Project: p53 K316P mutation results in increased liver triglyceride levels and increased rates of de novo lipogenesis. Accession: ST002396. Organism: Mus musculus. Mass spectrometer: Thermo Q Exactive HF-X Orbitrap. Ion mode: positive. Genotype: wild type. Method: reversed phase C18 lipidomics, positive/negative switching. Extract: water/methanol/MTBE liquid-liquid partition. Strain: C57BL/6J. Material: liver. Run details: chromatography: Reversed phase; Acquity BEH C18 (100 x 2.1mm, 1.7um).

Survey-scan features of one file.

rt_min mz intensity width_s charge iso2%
11.92 612.6093 8.6e6 5 1 -
11.92 654.6400 6.2e6 5 1 -
11.92 677.5488 5.9e6 5 - -
11.92 669.5443 5.4e6 5 1 -
11.92 493.3894 5.3e6 9 1 -
11.92 658.5536 5.0e6 5 - -
11.92 748.5869 4.8e6 5 - -
11.92 628.5501 4.6e6 9 - -
11.92 607.5652 4.6e6 7 - -
11.92 797.6271 4.0e6 11 - -
11.92 858.6375 4.0e6 5 - -
11.92 523.4729 3.3e6 12 - -
11.92 641.5130 3.1e6 5 - -
11.92 637.5591 2.9e6 5 - -
11.92 636.6287 2.9e6 4 - -
11.92 737.5693 2.7e6 7 - -
11.92 467.3733 2.6e6 17 - -
11.92 381.3002 1.8e6 9 - -
11.92 296.2951 1.5e6 56 - -
11.92 385.2737 1.5e6 12 - -
11.94 1616.3242 5.1e6 5 - -
11.94 780.5546 4.0e6 38 1 -
11.94 654.5686 3.9e6 9 - -
11.94 591.5351 3.3e6 7 - -
11.94 870.6874 2.8e6 15 - -
11.94 355.2845 2.8e6 16 - -
11.94 633.5080 2.1e6 10 - -
11.94 770.5646 2.0e6 22 - -
11.94 890.6604 1.9e6 5 - -
11.94 790.5351 1.7e6 24 - -
11.94 565.5199 1.7e6 8 - -
11.94 745.6276 1.5e6 8 - -
11.94 901.8048 1.1e6 10 - -
11.94 664.6252 1.1e6 10 - -
11.94 1107.7877 1.1e6 24 - -
11.94 917.7194 9.9e5 10 - -
11.97 586.5927 3.0e7 7 1 16
11.97 1590.3083 2.6e7 5 1 -
11.97 605.5504 1.4e7 7 1 -
11.97 1593.3167 1.2e7 5 1 45
11.97 622.6136 1.2e7 7 1 -
11.97 880.6768 1.1e7 7 1 18
11.97 945.8098 1.0e7 5 1 -
11.97 830.6626 9.0e6 8 1 -
11.97 680.5831 8.2e6 8 1 -
11.97 808.5838 7.6e6 30 - -
11.97 832.6227 7.3e6 5 - -
11.97 601.5198 7.0e6 27 - -
11.97 758.6301 6.4e6 8 1 20
11.97 706.5992 5.6e6 8 1 -
11.97 574.5926 4.6e6 5 - -
11.97 383.3160 3.3e6 11 - -
11.97 685.5404 2.9e6 7 - -
11.97 407.3159 2.3e6 5 - -
11.97 836.6149 2.1e6 14 - -
11.97 653.5487 2.1e6 7 - -
11.97 792.5570 2.0e6 27 - -
11.97 763.5839 1.9e6 8 - -
11.97 959.7330 1.8e6 5 1 -
11.97 711.5556 1.8e6 7 - -
11.97 662.5739 1.8e6 7 - -
11.97 645.5454 1.6e6 8 - -
11.97 340.3576 1.6e6 7 - -
11.97 659.5239 1.6e6 8 - -
11.97 774.6594 1.1e6 5 - -
11.97 290.2691 1.0e6 24 - -
11.97 897.7735 1.0e6 23 - -
11.97 878.8136 6.4e5 7 - -
11.99 837.6792 1.9e7 9 1 -
11.99 746.6316 1.4e7 7 1 -
11.99 578.6602 1.2e7 7 1 -
11.99 800.6180 1.0e7 15 - -
11.99 659.5970 8.3e6 12 1 11
11.99 580.6398 5.1e6 7 1 -
11.99 1607.3290 4.1e6 4 1 -
11.99 491.4097 2.9e6 5 - -
11.99 853.6469 2.5e6 9 - -
11.99 617.5133 2.3e6 12 - -
11.99 389.3055 2.2e6 7 - -
11.99 674.5790 2.0e6 5 - -
11.99 667.5286 1.7e6 8 - -
11.99 836.5464 1.7e6 24 - -
11.99 537.5364 1.5e6 18 - -
11.99 907.7019 1.4e6 8 - -
11.99 902.7407 1.4e6 8 - -
11.99 828.5536 1.4e6 26 - -
11.99 388.3941 1.3e6 27 - -
11.99 522.5978 1.2e6 26 - -
11.99 794.5686 9.9e5 10 - -
11.99 491.3741 8.4e5 5 - -
12.01 878.6992 1.8e7 5 1 -
12.01 694.5985 1.5e7 5 1 -
12.01 804.6475 8.7e6 5 1 -
12.01 699.5543 7.9e6 5 1 -
12.01 695.5598 4.8e6 5 - -
12.01 439.3786 4.7e6 7 - -
12.01 859.7284 3.8e6 5 1 -
12.01 911.7317 3.3e6 5 - -
12.01 690.6025 3.0e6 5 - -
12.01 213.1640 2.6e6 8 - -
